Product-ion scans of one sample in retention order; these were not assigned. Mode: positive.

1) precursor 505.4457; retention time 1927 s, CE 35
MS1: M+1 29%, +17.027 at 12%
[283.065,38]
[289.023,47]
[313.237,100]
[332.151,44]
[371.280,24]
[407.349,23]
[419.182,25]
[479.849,27]
[481.805,40]
[496.677,36]

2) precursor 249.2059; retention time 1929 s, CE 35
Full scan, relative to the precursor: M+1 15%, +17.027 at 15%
[100.931,5]
[114.930,27]
[116.878,18]
[173.071,100]
[175.039,3]
[193.239,3]
[203.003,3]
[208.125,6]
[221.181,5]
[231.140,21]

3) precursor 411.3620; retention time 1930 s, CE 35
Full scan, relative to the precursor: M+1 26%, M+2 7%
[157.069,14]
[189.101,15]
[235.168,10]
[266.979,12]
[271.117,11]
[275.202,15]
[327.319,11]
[365.126,8]
[370.448,7]
[393.442,100]

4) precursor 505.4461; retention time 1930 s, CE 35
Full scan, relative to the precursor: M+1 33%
[254.902,54]
[312.887,100]
[321.299,10]
[326.235,17]
[373.718,13]
[417.139,12]
[484.754,44]
[487.468,48]
[491.278,16]
[496.120,36]

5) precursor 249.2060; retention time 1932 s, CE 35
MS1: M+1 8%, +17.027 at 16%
[100.855,3]
[114.939,31]
[116.952,7]
[173.020,100]
[174.864,6]
[203.117,3]
[220.996,4]
[231.011,15]

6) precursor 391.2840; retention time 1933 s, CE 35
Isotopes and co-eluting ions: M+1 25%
[149.004,100]
[149.990,46]
[153.110,9]
[166.948,20]
[280.100,20]
[315.793,8]
[351.127,14]
[370.775,17]
[373.276,10]
[374.198,27]

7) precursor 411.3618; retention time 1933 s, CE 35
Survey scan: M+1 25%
[172.946,11]
[201.159,17]
[239.244,18]
[243.215,21]
[253.299,24]
[297.158,12]
[310.688,11]
[331.264,26]
[370.345,13]
[393.233,100]

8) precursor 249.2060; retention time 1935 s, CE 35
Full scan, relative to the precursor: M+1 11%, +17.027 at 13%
[101.008,5]
[114.929,31]
[116.986,13]
[172.994,100]
[174.954,7]
[193.238,4]
[203.167,3]
[208.052,6]
[228.862,2]
[231.038,21]

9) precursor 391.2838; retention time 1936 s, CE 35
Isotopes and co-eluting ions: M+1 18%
[149.059,100]
[149.995,27]
[167.064,32]
[237.204,9]
[261.239,17]
[310.195,8]
[346.316,12]
[351.055,9]
[374.131,15]
[383.322,12]

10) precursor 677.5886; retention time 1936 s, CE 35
[311.165,80]
[660.952,100]

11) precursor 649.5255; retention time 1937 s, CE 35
[309.358,100]
[617.304,74]

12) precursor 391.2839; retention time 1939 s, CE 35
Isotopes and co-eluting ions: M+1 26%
[130.129,8]
[148.973,100]
[150.057,58]
[167.067,18]
[280.237,17]
[355.421,6]
[371.651,17]
[374.391,29]
[375.379,7]
[376.185,10]

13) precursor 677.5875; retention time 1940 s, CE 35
[311.068,35]
[369.119,100]
[436.477,67]
[485.338,89]
[613.379,28]
[663.585,79]

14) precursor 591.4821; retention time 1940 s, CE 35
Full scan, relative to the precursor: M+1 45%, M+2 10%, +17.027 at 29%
[195.068,6]
[309.361,100]
[379.690,10]
[528.240,10]
[546.996,9]
[555.514,9]
[561.731,7]
[568.866,10]
[570.755,14]
[573.340,19]

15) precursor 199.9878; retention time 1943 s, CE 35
[83.000,3]
[158.898,100]
[181.146,2]
[182.219,5]

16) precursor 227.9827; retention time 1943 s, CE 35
[186.906,100]
[209.101,4]
[210.096,5]

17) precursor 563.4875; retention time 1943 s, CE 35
[212.986,23]
[269.303,19]
[313.070,45]
[369.783,36]
[517.986,24]
[535.404,30]
[537.534,15]
[545.688,100]
[546.616,17]
[554.604,32]

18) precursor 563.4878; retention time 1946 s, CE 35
[309.274,16]
[310.334,16]
[486.814,20]
[520.888,14]
[537.801,21]
[541.564,95]
[545.343,100]

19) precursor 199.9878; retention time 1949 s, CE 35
[84.024,2]
[158.901,100]
[182.006,4]

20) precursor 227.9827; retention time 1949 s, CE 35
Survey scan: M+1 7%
[164.869,2]
[171.173,3]
[186.956,100]
[210.110,10]

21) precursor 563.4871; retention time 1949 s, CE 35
[255.034,87]
[312.880,19]
[329.164,30]
[369.231,20]
[370.877,41]
[465.478,32]
[476.894,20]
[516.897,18]
[517.723,32]
[541.245,100]

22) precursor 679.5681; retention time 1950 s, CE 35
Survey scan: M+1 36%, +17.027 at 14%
[231.167,44]
[312.852,66]
[551.955,78]
[593.999,100]

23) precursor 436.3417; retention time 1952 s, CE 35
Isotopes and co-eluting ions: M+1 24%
[202.996,3]
[253.226,7]
[283.283,4]
[308.248,4]
[381.426,3]
[391.314,20]
[392.226,100]
[401.191,3]
[420.072,2]
[422.770,5]

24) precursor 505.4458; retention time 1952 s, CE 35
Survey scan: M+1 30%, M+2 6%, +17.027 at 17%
[310.274,25]
[313.331,70]
[371.161,43]
[387.731,38]
[389.478,29]
[401.278,33]
[464.039,53]
[487.406,100]
[496.023,27]

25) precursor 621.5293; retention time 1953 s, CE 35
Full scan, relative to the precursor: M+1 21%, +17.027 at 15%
[255.333,49]
[406.963,99]
[606.102,100]
[612.662,94]

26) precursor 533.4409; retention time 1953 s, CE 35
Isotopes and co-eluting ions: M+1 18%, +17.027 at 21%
[275.152,36]
[283.056,100]
[402.743,57]
[409.088,36]
[484.863,65]
[487.373,36]
[488.322,32]
[514.604,47]
[523.847,36]

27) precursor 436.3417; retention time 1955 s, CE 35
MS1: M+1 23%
[148.955,3]
[279.315,4]
[381.836,2]
[385.414,3]
[391.253,100]
[400.293,2]
[421.284,4]

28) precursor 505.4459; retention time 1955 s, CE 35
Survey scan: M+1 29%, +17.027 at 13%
[257.063,21]
[265.184,28]
[309.210,16]
[312.152,71]
[313.135,100]
[412.235,31]
[459.132,19]
[470.200,16]
[477.441,47]
[488.314,40]

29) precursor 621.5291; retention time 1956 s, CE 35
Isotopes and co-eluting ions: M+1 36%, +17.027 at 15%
[254.981,55]
[313.016,100]
[347.844,82]
[370.796,64]
[574.666,51]
[575.377,73]
[578.971,64]
[599.667,46]
[603.352,64]
[606.994,41]

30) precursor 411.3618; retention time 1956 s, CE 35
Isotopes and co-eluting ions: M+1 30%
[145.140,14]
[157.028,11]
[159.188,12]
[183.158,11]
[185.220,13]
[201.211,16]
[242.917,9]
[275.234,17]
[393.436,100]
[407.750,12]

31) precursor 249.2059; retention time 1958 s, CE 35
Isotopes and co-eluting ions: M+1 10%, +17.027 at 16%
[100.950,8]
[114.857,30]
[116.942,17]
[172.998,100]
[174.944,10]
[203.143,6]
[206.218,3]
[207.894,3]
[228.244,4]
[231.101,27]

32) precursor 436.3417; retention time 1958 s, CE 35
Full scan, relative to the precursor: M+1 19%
[150.052,3]
[241.087,2]
[391.009,27]
[392.170,100]
[408.133,3]
[419.133,10]
[421.058,3]

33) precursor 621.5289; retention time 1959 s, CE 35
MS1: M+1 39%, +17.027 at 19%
[205.249,74]
[313.204,65]
[325.281,57]
[371.202,48]
[428.823,62]
[542.728,52]
[601.158,100]

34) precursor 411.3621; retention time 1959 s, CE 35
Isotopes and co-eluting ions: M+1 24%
[149.091,12]
[157.014,25]
[159.054,17]
[226.851,12]
[253.117,9]
[323.187,14]
[365.234,11]
[388.763,12]
[393.435,100]
[396.075,12]

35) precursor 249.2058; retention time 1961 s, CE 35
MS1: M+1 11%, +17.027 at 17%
[114.966,32]
[116.902,9]
[173.038,100]
[175.066,10]
[185.174,2]
[203.208,3]
[207.964,2]
[231.109,8]

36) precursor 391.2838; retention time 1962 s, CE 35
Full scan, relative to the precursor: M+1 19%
[148.980,100]
[149.950,31]
[167.051,19]
[279.050,20]
[279.964,20]
[288.253,6]
[347.193,8]
[348.118,8]
[374.127,29]
[375.225,12]

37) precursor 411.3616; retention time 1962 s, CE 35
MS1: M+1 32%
[147.182,19]
[156.909,18]
[183.056,22]
[185.106,15]
[211.186,33]
[271.261,23]
[281.250,15]
[285.170,21]
[393.317,100]
[394.140,15]

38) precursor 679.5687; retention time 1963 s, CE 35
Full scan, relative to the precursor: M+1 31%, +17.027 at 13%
[370.935,22]
[539.004,33]
[596.335,93]
[633.280,100]
[650.678,25]

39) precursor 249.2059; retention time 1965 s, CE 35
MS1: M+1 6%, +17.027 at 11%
[100.983,5]
[114.946,28]
[116.959,9]
[123.025,2]
[132.995,2]
[172.982,100]
[174.983,5]
[189.166,3]
[231.098,14]

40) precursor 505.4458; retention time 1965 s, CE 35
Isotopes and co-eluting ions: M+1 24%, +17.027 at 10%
[254.771,65]
[313.229,100]
[355.197,27]
[371.109,25]
[421.406,23]
[459.280,70]
[461.362,23]
[485.369,25]
[487.139,84]
[497.980,23]

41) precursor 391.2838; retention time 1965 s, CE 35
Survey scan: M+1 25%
[148.928,100]
[150.035,69]
[279.855,40]
[314.955,9]
[333.079,9]
[347.035,31]
[368.772,13]
[374.200,15]
[381.926,10]
[383.653,21]

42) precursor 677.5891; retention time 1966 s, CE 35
[233.128,41]
[252.986,24]
[369.199,57]
[426.744,40]
[505.597,30]
[508.256,57]
[655.797,40]
[666.131,100]

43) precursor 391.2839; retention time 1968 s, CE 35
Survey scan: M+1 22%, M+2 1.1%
[149.016,100]
[150.047,67]
[167.060,31]
[279.049,12]
[345.797,13]
[346.752,10]
[350.826,8]
[373.775,23]
[374.443,10]
[384.219,9]

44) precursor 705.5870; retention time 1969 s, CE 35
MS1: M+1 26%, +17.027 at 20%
[233.109,33]
[658.344,51]
[685.960,27]
[686.875,22]
[688.336,100]

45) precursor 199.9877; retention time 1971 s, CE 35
[83.021,4]
[84.022,2]
[92.881,2]
[158.854,100]
[182.117,8]

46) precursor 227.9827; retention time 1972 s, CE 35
[165.134,2]
[186.937,100]
[210.115,3]

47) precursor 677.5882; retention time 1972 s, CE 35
[308.987,58]
[545.277,84]
[563.201,64]
[579.477,69]
[630.076,63]
[631.645,63]
[633.079,100]
[634.958,68]
[651.716,73]
[659.645,90]

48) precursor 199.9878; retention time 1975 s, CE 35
[158.937,100]
[181.973,3]

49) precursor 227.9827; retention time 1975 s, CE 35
[171.189,2]
[186.957,100]
[210.111,7]
[211.196,2]

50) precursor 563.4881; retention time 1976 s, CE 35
[254.880,44]
[257.781,29]
[310.890,73]
[313.200,100]
[370.927,63]
[502.701,60]
[527.406,44]
[545.226,70]
[546.386,38]
[550.698,36]

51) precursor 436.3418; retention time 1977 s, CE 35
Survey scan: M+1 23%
[149.080,3]
[278.909,2]
[389.101,2]
[391.200,100]
[417.434,5]
[419.257,3]

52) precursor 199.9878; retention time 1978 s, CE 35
[82.948,4]
[97.971,4]
[111.044,2]
[158.925,100]
[163.031,2]
[182.024,8]
[182.897,3]

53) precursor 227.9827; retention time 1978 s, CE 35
[186.843,100]
[199.130,2]
[209.181,4]
[210.102,3]

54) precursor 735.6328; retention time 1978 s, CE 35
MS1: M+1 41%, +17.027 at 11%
[367.313,70]
[635.903,76]
[694.316,100]
[716.470,93]

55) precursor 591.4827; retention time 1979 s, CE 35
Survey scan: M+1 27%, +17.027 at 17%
[244.889,29]
[273.831,43]
[313.131,38]
[353.344,31]
[467.153,32]
[516.361,28]
[527.110,31]
[560.211,74]
[580.280,100]
[581.979,44]

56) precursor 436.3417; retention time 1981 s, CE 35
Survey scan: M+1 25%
[391.223,100]
[418.484,8]

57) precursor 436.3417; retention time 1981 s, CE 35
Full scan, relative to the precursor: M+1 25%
[219.082,11]
[243.220,10]
[255.304,23]
[314.251,11]
[339.305,10]
[391.335,100]
[392.050,96]
[392.677,14]
[409.185,15]
[419.413,74]

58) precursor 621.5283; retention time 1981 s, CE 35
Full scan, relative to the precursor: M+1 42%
[313.220,29]
[447.345,60]
[452.551,26]
[549.501,21]
[566.670,100]
[578.571,53]
[591.731,22]
[612.434,65]

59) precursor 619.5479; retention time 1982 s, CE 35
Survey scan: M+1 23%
[311.089,100]
[369.372,90]
[447.283,46]
[529.559,56]
[561.180,95]
[600.021,86]
[601.696,36]

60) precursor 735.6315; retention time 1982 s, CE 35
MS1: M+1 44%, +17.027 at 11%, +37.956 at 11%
[368.955,33]
[370.757,29]
[409.475,61]
[699.387,44]
[720.861,100]

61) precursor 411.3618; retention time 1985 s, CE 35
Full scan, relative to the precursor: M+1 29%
[141.057,15]
[157.049,20]
[211.226,13]
[227.212,17]
[243.121,17]
[253.181,11]
[271.035,17]
[283.324,15]
[370.340,23]
[393.465,100]

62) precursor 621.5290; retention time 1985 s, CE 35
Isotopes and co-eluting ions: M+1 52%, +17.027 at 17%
[221.087,29]
[254.714,29]
[371.263,32]
[450.159,26]
[598.370,100]
[610.545,80]
[612.414,73]

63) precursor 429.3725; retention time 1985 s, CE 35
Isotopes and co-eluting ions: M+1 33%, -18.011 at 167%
[149.195,8]
[189.079,5]
[191.013,7]
[219.277,8]
[221.137,14]
[247.181,7]
[257.176,7]
[289.174,5]
[393.035,13]
[411.457,100]

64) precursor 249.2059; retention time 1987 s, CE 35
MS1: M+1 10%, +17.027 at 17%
[114.939,33]
[116.877,10]
[173.010,100]
[174.956,12]
[189.140,2]
[193.163,7]
[203.024,7]
[208.054,5]
[221.223,2]
[231.136,18]

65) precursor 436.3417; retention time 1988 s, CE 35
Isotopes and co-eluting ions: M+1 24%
[221.118,7]
[279.059,7]
[283.194,5]
[373.391,7]
[391.228,47]
[392.093,100]
[395.737,6]
[414.828,10]
[419.245,21]
[425.664,5]

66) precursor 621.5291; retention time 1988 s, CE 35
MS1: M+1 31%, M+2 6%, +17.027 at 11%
[303.372,34]
[313.157,23]
[371.090,49]
[459.502,44]
[525.179,31]
[584.578,23]
[602.847,59]
[604.131,34]
[609.386,100]
[612.769,29]

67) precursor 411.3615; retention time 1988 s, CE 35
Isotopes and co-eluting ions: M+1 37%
[144.931,40]
[156.995,48]
[171.073,74]
[213.190,63]
[253.217,100]
[259.288,60]
[347.186,40]
[370.051,61]
[383.229,71]
[395.076,53]

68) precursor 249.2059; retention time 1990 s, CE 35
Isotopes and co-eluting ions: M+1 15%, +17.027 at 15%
[100.935,4]
[114.987,41]
[116.927,13]
[173.033,100]
[174.876,7]
[193.123,5]
[205.099,3]
[208.023,5]
[220.893,2]
[231.087,17]

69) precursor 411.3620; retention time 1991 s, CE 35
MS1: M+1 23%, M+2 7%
[157.140,80]
[189.024,100]
[191.245,83]
[215.162,73]
[225.099,73]
[233.242,52]
[239.235,55]
[281.175,46]
[370.197,93]
[383.390,79]

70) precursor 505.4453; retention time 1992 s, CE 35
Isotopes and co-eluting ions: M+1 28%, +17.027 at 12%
[174.978,23]
[197.011,41]
[255.153,50]
[370.351,25]
[371.235,80]
[430.763,18]
[431.699,25]
[464.105,100]
[469.210,20]
[495.923,55]

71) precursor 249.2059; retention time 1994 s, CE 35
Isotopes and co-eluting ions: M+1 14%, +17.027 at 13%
[114.902,25]
[116.895,11]
[173.004,100]
[174.985,5]
[192.902,6]
[204.788,3]
[208.051,4]
[231.004,15]
[236.903,3]
[237.829,2]

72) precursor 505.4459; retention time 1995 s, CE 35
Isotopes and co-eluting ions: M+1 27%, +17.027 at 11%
[255.108,50]
[281.033,31]
[291.355,27]
[313.260,100]
[441.042,24]
[446.930,24]
[448.251,43]
[477.842,45]
[483.415,22]
[487.584,31]

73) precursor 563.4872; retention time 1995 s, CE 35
[255.147,70]
[313.194,61]
[339.367,74]
[354.239,100]
[370.862,74]
[490.244,96]
[542.178,52]
[544.617,57]
[546.512,66]
[563.493,70]

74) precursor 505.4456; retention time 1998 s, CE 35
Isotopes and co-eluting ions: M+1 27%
[232.880,34]
[239.201,34]
[255.005,47]
[313.145,100]
[407.933,38]
[423.053,25]
[440.775,27]
[451.360,23]
[488.189,25]
[490.416,27]

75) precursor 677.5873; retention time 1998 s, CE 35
[659.218,100]
[659.856,22]
[668.387,55]

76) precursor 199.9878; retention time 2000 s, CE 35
[158.928,100]
[182.127,4]

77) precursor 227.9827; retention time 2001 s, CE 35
[186.951,100]
[209.151,10]
[209.943,3]

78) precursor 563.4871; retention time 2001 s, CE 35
[313.121,100]
[466.978,27]
[504.360,21]
[521.451,31]
[535.358,47]
[545.149,45]
[546.244,43]
[550.107,31]
[550.820,41]
[554.155,52]

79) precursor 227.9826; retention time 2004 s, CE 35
[186.857,100]
[209.222,7]
[210.098,6]

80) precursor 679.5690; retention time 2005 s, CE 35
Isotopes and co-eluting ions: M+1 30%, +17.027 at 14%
[201.169,24]
[309.181,71]
[312.010,100]
[445.144,35]
[529.554,58]
[542.984,39]
[605.354,43]
[635.488,36]
[637.858,54]
[659.777,50]

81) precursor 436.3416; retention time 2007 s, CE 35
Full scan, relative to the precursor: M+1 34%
[369.043,3]
[390.457,18]
[391.113,100]
[418.105,4]
[420.997,3]
[426.240,3]

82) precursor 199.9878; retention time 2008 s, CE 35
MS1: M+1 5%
[96.911,2]
[158.922,100]
[182.091,5]

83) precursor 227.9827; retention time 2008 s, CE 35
[170.060,3]
[186.859,100]
[191.070,3]
[204.997,2]
[209.133,7]
[210.145,6]

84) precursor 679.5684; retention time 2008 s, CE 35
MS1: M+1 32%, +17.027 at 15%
[250.065,87]
[309.127,82]
[311.842,38]
[313.305,87]
[326.186,75]
[500.491,57]
[534.426,44]
[549.559,100]
[651.175,69]
[664.264,50]

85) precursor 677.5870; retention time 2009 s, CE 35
[445.000,19]
[541.471,43]
[561.347,26]
[609.464,100]
[651.781,28]
[669.591,41]

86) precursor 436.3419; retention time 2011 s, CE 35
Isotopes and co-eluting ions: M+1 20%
[149.013,3]
[390.994,100]
[391.739,2]
[403.749,2]

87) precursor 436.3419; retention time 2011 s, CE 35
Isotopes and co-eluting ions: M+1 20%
[195.240,6]
[275.220,14]
[282.939,13]
[390.744,15]
[392.177,100]
[392.938,19]
[394.357,6]
[396.456,16]
[401.358,9]
[419.257,20]

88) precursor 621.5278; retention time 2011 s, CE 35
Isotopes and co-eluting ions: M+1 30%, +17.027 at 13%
[313.346,73]
[355.772,50]
[367.250,56]
[369.057,100]
[429.286,39]
[442.928,45]
[527.323,61]
[528.788,61]
[601.958,50]
[602.927,61]

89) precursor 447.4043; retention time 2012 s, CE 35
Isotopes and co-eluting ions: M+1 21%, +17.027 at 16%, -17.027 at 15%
[246.826,16]
[273.249,16]
[296.360,36]
[313.099,35]
[333.360,16]
[349.267,15]
[384.401,20]
[405.825,19]
[429.329,100]
[430.682,25]

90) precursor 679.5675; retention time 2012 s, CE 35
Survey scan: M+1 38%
[255.160,15]
[324.083,15]
[371.864,19]
[409.948,38]
[428.230,30]
[459.184,30]
[573.331,21]
[641.198,32]
[661.047,100]
[664.010,76]

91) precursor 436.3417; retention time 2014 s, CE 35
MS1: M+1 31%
[242.939,6]
[309.331,5]
[310.158,4]
[391.078,42]
[392.020,100]
[393.056,6]
[396.363,4]
[397.019,4]
[417.991,7]
[419.227,15]

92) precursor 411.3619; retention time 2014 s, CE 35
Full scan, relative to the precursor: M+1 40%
[157.118,47]
[163.134,91]
[173.135,62]
[183.019,100]
[225.216,62]
[327.247,50]
[331.972,67]
[370.089,100]
[375.302,50]
[395.466,58]

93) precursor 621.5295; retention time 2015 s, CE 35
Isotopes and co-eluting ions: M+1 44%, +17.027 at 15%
[312.003,30]
[313.048,23]
[376.090,37]
[428.769,21]
[564.399,58]
[578.406,33]
[604.112,21]
[604.971,100]
[606.074,32]
[611.835,46]

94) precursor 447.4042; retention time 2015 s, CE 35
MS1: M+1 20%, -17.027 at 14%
[218.920,16]
[255.092,15]
[312.916,14]
[366.938,25]
[383.446,16]
[391.132,16]
[394.389,11]
[401.393,19]
[414.230,11]
[429.346,100]

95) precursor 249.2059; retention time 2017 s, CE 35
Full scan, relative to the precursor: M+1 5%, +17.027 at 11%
[114.852,31]
[116.992,6]
[160.971,3]
[173.013,100]
[174.982,9]
[186.973,3]
[193.227,6]
[207.998,7]
[208.867,3]
[231.009,18]

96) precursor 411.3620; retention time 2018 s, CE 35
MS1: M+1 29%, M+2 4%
[203.096,22]
[225.028,17]
[239.293,31]
[271.127,19]
[281.338,16]
[341.143,16]
[369.198,24]
[388.146,16]
[393.486,100]
[402.254,18]

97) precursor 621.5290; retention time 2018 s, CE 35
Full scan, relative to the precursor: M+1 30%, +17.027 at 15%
[269.245,41]
[313.200,92]
[447.439,49]
[509.789,100]
[535.488,40]
[541.958,33]
[561.929,33]
[582.510,53]
[603.155,29]

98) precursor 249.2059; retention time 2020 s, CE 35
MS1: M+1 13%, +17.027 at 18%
[101.008,3]
[114.893,29]
[116.854,13]
[173.022,100]
[174.967,8]
[203.131,4]
[207.045,6]
[207.891,3]
[221.166,5]
[231.036,14]

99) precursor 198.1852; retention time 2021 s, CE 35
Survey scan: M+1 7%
[68.954,74]
[80.975,84]
[92.945,58]
[94.993,78]
[96.978,100]
[99.973,62]
[107.005,64]
[110.992,67]
[114.024,52]
[121.006,87]

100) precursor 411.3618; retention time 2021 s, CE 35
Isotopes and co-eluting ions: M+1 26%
[157.154,12]
[201.241,19]
[231.242,7]
[239.253,14]
[243.268,10]
[253.093,6]
[257.164,19]
[269.171,11]
[393.324,100]
[397.800,9]

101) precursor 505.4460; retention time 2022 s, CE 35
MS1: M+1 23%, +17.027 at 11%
[237.041,48]
[254.840,97]
[310.371,48]
[312.841,100]
[398.342,52]
[447.466,29]
[470.191,29]
[475.755,45]
[486.726,45]
[490.708,42]

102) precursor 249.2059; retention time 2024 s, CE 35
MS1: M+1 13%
[100.987,3]
[114.846,35]
[117.078,7]
[173.015,100]
[174.968,12]
[193.099,7]
[203.097,7]
[204.984,2]
[231.149,17]
[232.121,2]

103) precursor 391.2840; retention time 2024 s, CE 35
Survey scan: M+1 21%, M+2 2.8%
[148.920,100]
[149.980,50]
[252.119,13]
[280.032,25]
[287.078,15]
[350.822,19]
[373.227,10]
[374.338,46]
[375.375,21]
[377.279,10]

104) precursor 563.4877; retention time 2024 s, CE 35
[313.228,100]
[313.872,23]
[324.385,68]
[354.341,20]
[368.904,24]
[456.764,39]
[517.281,20]
[523.069,20]
[544.822,59]
[545.448,41]

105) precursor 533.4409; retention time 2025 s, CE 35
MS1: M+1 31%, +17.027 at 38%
[251.138,30]
[283.232,42]
[312.365,36]
[313.388,30]
[320.343,26]
[399.868,45]
[421.119,30]
[487.939,42]
[505.356,100]
[515.514,53]

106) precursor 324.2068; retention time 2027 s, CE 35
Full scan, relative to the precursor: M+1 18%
[212.116,3]
[268.163,100]
[269.243,52]

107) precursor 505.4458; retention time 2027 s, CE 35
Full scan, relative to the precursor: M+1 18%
[174.938,18]
[311.384,22]
[313.234,100]
[371.402,60]
[407.390,14]
[418.990,14]
[474.533,20]
[482.206,33]
[488.272,69]
[494.226,30]

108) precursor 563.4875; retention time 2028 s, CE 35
[176.072,40]
[312.343,97]
[325.279,52]
[389.348,43]
[431.248,46]
[535.380,58]
[544.011,64]
[545.307,43]
[546.022,52]
[553.805,100]

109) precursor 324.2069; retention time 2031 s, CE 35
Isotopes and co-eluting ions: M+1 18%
[212.098,3]
[268.163,100]
[269.135,49]
[307.240,2]

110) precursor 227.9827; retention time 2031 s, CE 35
[168.952,3]
[186.862,100]
[191.228,3]
[209.129,9]
[210.110,4]

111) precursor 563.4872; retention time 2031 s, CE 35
[173.100,14]
[255.320,16]
[312.017,10]
[313.137,100]
[324.748,20]
[325.360,14]
[518.390,24]
[531.618,20]
[545.481,46]
[554.396,41]

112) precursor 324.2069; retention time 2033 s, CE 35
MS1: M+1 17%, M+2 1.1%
[212.097,3]
[268.200,100]

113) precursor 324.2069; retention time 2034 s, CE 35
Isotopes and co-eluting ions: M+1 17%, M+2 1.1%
[212.117,4]
[268.170,100]
[269.151,49]

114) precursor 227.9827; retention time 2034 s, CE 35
[186.922,100]
[200.154,3]
[209.033,5]
[210.010,4]

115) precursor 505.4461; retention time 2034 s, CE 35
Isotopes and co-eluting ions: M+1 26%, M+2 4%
[254.995,15]
[271.139,26]
[311.907,7]
[313.254,100]
[371.401,13]
[441.957,13]
[477.465,22]
[484.261,20]

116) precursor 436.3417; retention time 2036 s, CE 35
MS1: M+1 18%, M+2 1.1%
[149.165,6]
[391.171,100]
[417.728,4]
[418.695,3]
[427.938,2]

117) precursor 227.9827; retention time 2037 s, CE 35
[186.870,100]
[210.048,6]

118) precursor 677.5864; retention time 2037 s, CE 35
[263.832,35]
[369.304,65]
[457.081,31]
[583.444,31]
[614.788,44]
[641.474,27]
[660.302,100]

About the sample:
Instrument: LTQ-FT (Thermo Fisher Scientific)
This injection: blank injection
Dataset: LC-MS analysis of parsley
Accession: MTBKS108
